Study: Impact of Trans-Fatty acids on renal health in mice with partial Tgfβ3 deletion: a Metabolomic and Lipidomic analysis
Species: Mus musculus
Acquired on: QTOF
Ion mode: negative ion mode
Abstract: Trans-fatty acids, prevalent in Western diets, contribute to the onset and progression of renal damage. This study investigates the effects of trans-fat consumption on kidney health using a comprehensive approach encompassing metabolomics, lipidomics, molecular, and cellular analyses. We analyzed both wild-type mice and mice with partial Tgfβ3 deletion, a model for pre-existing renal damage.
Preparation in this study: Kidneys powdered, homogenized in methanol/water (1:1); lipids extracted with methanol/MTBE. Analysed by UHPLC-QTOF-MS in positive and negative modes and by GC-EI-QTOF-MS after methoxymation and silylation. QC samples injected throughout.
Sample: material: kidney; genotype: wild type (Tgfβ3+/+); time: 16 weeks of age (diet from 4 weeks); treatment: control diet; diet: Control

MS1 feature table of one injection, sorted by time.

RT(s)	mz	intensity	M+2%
1546	296.991	1.2e3	-
1547	373.954	2.9e3	-
1547	248.884	1.6e3	-
1547	754.075	1.1e3	-
1547	340.985	1.1e3	-
1547	123.005	1.1e3	-
1548	94.995	1.2e3	-
1548	339.988	1.1e3	-
1548	328.956	1.1e3	-
1549	305.863	2.1e3	-
1549	447.975	1.3e3	-
1549	290.934	1.1e3	-
1549	618.785	1.1e3	-
1550	375.951	1.4e3	-
1550	233.946	1.1e3	-
1551	254.935	1.7e3	-
1551	533.019	1.2e3	-
1551	276.894	1.1e3	-
1552	476.830	1.3e3	-
1552	181.992	1.2e3	-
1552	88.934	1.1e3	-
1553	121.029	1.6e3	-
1553	295.991	1.0e3	-
1553	432.182	9.9e2	-
1554	781.953	1.4e3	-
1554	762.955	1.2e3	-
1554	520.909	1.1e3	-
1555	200.940	1.8e3	-
1555	560.978	9.8e2	-
1556	589.763	1.2e3	-
1556	892.945	9.9e2	-
1557	900.948	1.2e3	-
1557	792.951	1.1e3	-
1558	178.992	9.8e2	-
1559	473.284	1.3e3	-
1559	824.945	1.2e3	-
1559	297.828	1.0e3	-
1559	371.901	1.0e3	-
1560	474.839	1.7e3	-
1560	61.989	1.4e3	-
1560	738.951	1.0e3	-
1561	160.842	3.2e3	-
1561	340.858	2.1e3	-
1561	309.858	1.6e3	-
1561	337.869	1.2e3	-
1561	418.847	1.1e3	-
1563	148.946	1.1e3	-
1563	84.939	9.8e2	-
1564	160.976	1.9e3	-
1564	250.941	1.1e3	-
1564	294.885	1.0e3	-
1565	178.978	1.8e3	-
1565	94.995	1.2e3	-
1565	191.001	1.2e3	-
1566	257.919	1.0e3	-
1566	246.936	1.0e3	-
1567	306.911	1.7e3	-
1567	392.882	1.1e3	-
1567	831.950	9.9e2	-
1568	474.192	1.1e3	-
1569	141.889	1.4e3	-
1569	452.921	1.1e3	-
1569	344.865	1.1e3	-
1571	660.820	1.2e3	-
1571	351.906	1.1e3	-
1571	666.835	1.0e3	-
1571	123.005	9.9e2	-
1572	116.986	1.5e3	-
1572	489.827	1.2e3	-
1572	301.932	1.1e3	-
1572	270.976	1.1e3	-
1572	439.889	1.1e3	-
1573	188.933	2.5e3	-
1573	188.947	2.2e3	-
1573	236.947	1.1e3	-
1573	374.955	1.1e3	-
1573	514.891	1.0e3	-
1574	328.956	1.6e3	-
1574	447.975	1.1e3	-
1575	256.933	1.1e3	-
1575	216.872	1.1e3	-
1576	151.895	1.2e3	-
1577	355.028	1.3e3	-
1577	888.116	1.0e3	-
1578	92.902	1.8e3	-
1578	670.779	1.2e3	-
1578	243.890	1.2e3	-
1578	556.814	1.1e3	-
1579	305.914	1.2e3	-
1579	97.946	1.1e3	-
1580	236.928	1.3e3	-
1580	850.951	1.3e3	-
1580	744.778	1.0e3	-
1581	122.931	2.3e3	-
1581	137.873	1.2e3	-
1581	512.973	1.1e3	-
1581	576.973	1.0e3	-
1581	626.970	1.0e3	-
1582	321.893	1.5e3	-
1583	157.931	1.3e3	-
1583	290.933	1.2e3	-
1583	205.985	1.0e3	-
1584	266.151	1.3e3	-
1584	404.849	1.3e3	-
1584	165.041	1.1e3	-
1584	57.961	1.1e3	-
1585	336.863	3.8e3	-
1585	416.848	1.0e3	-
1586	592.834	1.3e3	-
1586	478.823	1.0e3	-
1586	762.955	1.0e3	-
1587	143.937	2.1e3	-
1587	392.882	1.1e3	-
1587	439.888	9.8e2	-
1588	148.950	1.1e3	-
1589	324.889	2.4e3	-
1589	219.951	1.6e3	-
1589	305.876	1.1e3	-
1589	172.909	1.0e3	-
1590	308.860	2.0e3	-
1590	201.894	1.3e3	-
1590	344.862	1.1e3	-
1590	303.913	1.0e3	-
1592	129.868	3.1e3	-
1592	350.860	1.7e3	-
1592	154.991	1.3e3	-
1592	225.915	1.1e3	-
1593	962.134	1.0e3	-
1594	56.944	1.2e3	-
1594	293.877	1.1e3	-
1594	181.926	1.0e3	-
1595	439.815	1.1e3	-
1595	390.875	1.1e3	-
1595	194.951	1.1e3	-
1595	301.932	1.1e3	-
1595	248.937	9.8e2	-
1596	170.871	2.4e3	-
1596	355.028	1.3e3	-
1596	447.975	1.1e3	-
1596	740.080	1.0e3	-
1597	814.098	1.3e3	-
1597	229.917	1.1e3	-
1598	225.897	1.2e3	-
1598	254.986	1.1e3	-
1598	792.951	1.1e3	-
1598	533.020	1.0e3	-
1598	607.039	9.9e2	-
1599	552.796	1.0e3	-
1600	94.995	1.1e3	-
1601	342.851	1.3e3	-
1601	178.911	1.3e3	-
1601	233.938	1.2e3	-
1601	239.947	1.2e3	-
1601	374.955	1.1e3	-
1602	362.943	1.3e3	-
1603	196.920	9.9e2	-
1604	184.920	1.2e3	-
1604	351.906	1.1e3	-
1605	446.905	1.3e3	-
1606	523.778	1.5e3	-
1606	57.962	1.2e3	-
1606	294.884	9.8e2	-
1607	144.922	9.9e2	-
1608	306.861	1.1e3	-
1608	826.956	1.0e3	-
1611	94.917	2.8e3	-
1613	99.946	2.6e3	-
1613	337.205	1.2e3	-
1614	305.863	2.4e3	-
1614	61.989	1.1e3	-
1615	246.936	1.1e3	-
1615	232.892	1.0e3	-
1616	56.964	1.2e3	-
1616	589.761	1.2e3	-
1616	97.946	1.1e3	-
1616	205.985	1.0e3	-
1617	105.014	1.6e3	-
1618	726.963	1.1e3	-
1619	303.913	9.9e2	-
1621	147.893	1.1e3	-
1623	178.953	1.0e3	-
1623	148.946	9.8e2	-
1624	137.900	2.0e3	-
1624	221.025	1.1e3	-
1624	344.979	1.1e3	-
1624	178.992	1.0e3	-
1625	688.762	1.0e3	-
1625	924.937	1.0e3	-
1625	411.880	1.0e3	-
1626	236.949	1.1e3	-
1626	452.848	1.0e3	-
1627	144.870	1.2e3	-
1627	233.946	1.1e3	-
1627	239.948	1.0e3	-
1630	84.939	1.2e3	-
1630	61.989	1.0e3	-
1631	325.904	1.0e3	-
1631	236.945	9.8e2	-
1632	437.814	2.5e3	-
1632	344.861	1.2e3	-
1632	478.823	1.0e3	-
1633	160.976	1.9e3	-
1633	217.952	1.1e3	-
1634	154.991	1.1e3	-
1636	181.926	1.3e3	-
1637	219.951	1.5e3	-
1637	276.897	1.5e3	-
1637	392.884	1.3e3	-
1637	305.911	1.1e3	-
1637	131.996	1.1e3	-
1637	216.872	1.0e3	-
1637	458.862	1.0e3	-
1638	178.951	1.5e3	-
1638	266.151	1.1e3	-
1638	828.094	1.0e3	-
1638	308.906	1.0e3	-
1639	162.933	1.1e3	-
1639	439.890	1.1e3	-
1639	148.949	1.0e3	-
1639	337.870	1.0e3	-
1640	172.868	2.1e3	-
1640	291.884	1.4e3	-
1640	164.837	1.3e3	-
1640	508.874	1.3e3	-
1640	738.950	1.1e3	-
1640	520.908	1.1e3	-
1640	318.892	9.8e2	-
1641	116.986	1.5e3	-
1642	57.961	1.0e3	-
1643	118.944	1.8e3	-
1643	404.856	1.3e3	-
1643	494.871	1.1e3	-
1643	393.894	9.9e2	-
1644	336.864	3.4e3	-
1644	194.951	1.0e3	-
1644	323.898	9.9e2	-
1645	56.964	1.1e3	-
1646	188.947	2.0e3	-
1646	200.986	1.0e3	-
1647	339.875	1.7e3	-
1647	962.135	9.9e2	-
1648	416.848	1.2e3	-
1649	297.827	1.1e3	-
1649	548.800	1.1e3	-
1649	476.830	1.0e3	-
1650	330.896	1.2e3	-
1650	390.875	1.1e3	-
1651	303.861	1.4e3	-
1651	91.023	9.9e2	-
1653	219.951	1.7e3	-
1653	480.815	1.2e3	-
1653	214.925	9.8e2	-
1654	367.902	1.1e3	-
1655	342.846	1.3e3	-
1657	1049.934	1.1e3	-
1658	233.945	1.2e3	-
1658	184.890	1.2e3	-
1659	288.936	3.7e3	-
1659	337.873	1.0e3	-
1659	448.975	9.9e2	-
1660	602.794	1.3e3	-
1660	342.849	1.2e3	-
1661	191.931	2.0e3	-
1662	162.839	2.9e3	-
1662	248.883	1.7e3	-
1662	451.969	9.8e2	-
1663	523.987	9.8e2	-
1664	550.799	1.2e3	-
1665	57.962	1.1e3	-
1665	376.949	1.0e3	-
1665	200.987	1.0e3	-
1666	275.905	1.8e3	-
1666	276.900	1.4e3	-
1667	831.949	1.0e3	-
1668	178.911	1.1e3	-
1668	173.909	1.1e3	-
1668	670.029	1.0e3	-
1668	303.913	1.0e3	-
1668	97.946	1.0e3	-
1668	84.939	1.0e3	-
1668	229.917	1.0e3	-
1670	660.820	1.1e3	-
1671	154.991	1.3e3	-
1673	236.948	1.1e3	-
1673	446.905	1.0e3	-
1674	371.900	1.0e3	-
1675	178.977	2.0e3	-
1675	181.992	1.0e3	-
1676	293.877	1.0e3	-
1677	221.025	1.4e3	-
1677	466.827	1.3e3	-
1677	291.887	1.1e3	-
1679	413.000	1.3e3	-
1679	390.875	1.1e3	-
1680	330.896	1.3e3	-
1680	439.888	1.1e3	-
1681	330.952	1.4e3	-
1681	480.816	1.1e3	-
1681	452.848	1.1e3	-
1682	291.882	1.4e3	-
1685	353.857	1.8e3	-
1685	56.964	1.1e3	-
1686	336.863	3.7e3	-
1686	276.895	1.4e3	-
1687	398.883	1.1e3	-
1687	744.778	9.8e2	-
1688	152.901	1.3e3	-
1689	511.822	1.7e3	-
1689	219.951	1.6e3	-
1689	148.951	1.1e3	-
1690	236.928	1.2e3	-
1690	57.961	1.1e3	-
1691	956.965	1.3e3	-
1691	376.950	1.2e3	-
1691	318.890	1.0e3	-
1692	488.830	2.1e3	-
1693	257.920	1.0e3	-
1693	262.911	9.9e2	-
1694	162.933	1.1e3	-
1694	530.865	1.1e3	-
1695	188.933	2.7e3	-
1696	550.973	1.1e3	-
1697	523.988	1.1e3	-
1697	236.948	1.0e3	-
1699	116.929	1.2e3	-
1699	342.851	1.1e3	-
1699	321.897	1.0e3	-
1700	398.881	1.0e3	-
1700	278.907	9.9e2	-
1701	329.958	1.3e3	-
1701	195.948	9.9e2	-
1701	205.986	9.9e2	-
1703	412.892	9.9e2	-
1704	191.931	2.3e3	-
1704	305.864	1.6e3	-
1704	439.810	1.0e3	-
1705	233.945	1.1e3	-
1705	293.877	1.1e3	-
1706	219.966	2.1e3	-
1706	121.030	1.1e3	-
1706	294.885	1.0e3	-
1707	788.947	1.2e3	-
1707	248.885	1.2e3	-
1707	236.928	1.2e3	-
1707	337.870	1.1e3	-
1707	393.895	1.1e3	-
1708	178.992	1.0e3	-
1709	184.921	1.1e3	-
1709	602.794	1.1e3	-
1710	207.920	2.0e3	-
1710	219.951	1.6e3	-
1710	255.941	1.2e3	-
1710	731.050	1.1e3	-
1710	953.107	1.0e3	-
1710	806.977	1.0e3	-
1710	88.934	1.0e3	-
1710	351.906	1.0e3	-
1711	191.001	1.3e3	-
1712	950.944	1.2e3	-
1712	181.992	1.1e3	-
1712	805.069	1.1e3	-
1713	666.062	1.5e3	-
1713	194.951	1.1e3	-
1713	451.969	9.9e2	-
1714	404.854	1.2e3	-
1714	318.891	1.1e3	-
1714	686.764	1.0e3	-
1714	392.882	1.0e3	-
1715	119.932	1.3e3	-
1715	325.904	1.2e3	-
1715	278.908	1.1e3	-
1715	444.014	9.9e2	-
1715	1026.124	9.8e2	-
1716	342.848	1.2e3	-
1717	123.005	1.6e3	-
1717	148.946	1.1e3	-
1718	478.823	1.0e3	-
1719	276.901	1.2e3	-
1719	225.026	9.9e2	-
1720	306.911	1.6e3	-
1720	236.947	1.2e3	-
1721	250.983	1.3e3	-
1721	290.933	1.3e3	-
1721	266.151	1.2e3	-
1722	164.837	1.1e3	-
1722	831.950	1.1e3	-
1722	308.906	1.0e3	-
1722	828.094	1.0e3	-
1722	257.918	1.0e3	-
1723	205.984	1.1e3	-
1724	676.793	1.4e3	-
1724	466.828	1.3e3	-
1724	128.932	1.1e3	-
1724	416.848	1.0e3	-
1725	458.862	1.0e3	-
1726	219.951	1.7e3	-
1726	254.987	1.1e3	-
1728	394.976	1.2e3	-
1728	203.890	1.1e3	-
1728	418.847	1.1e3	-
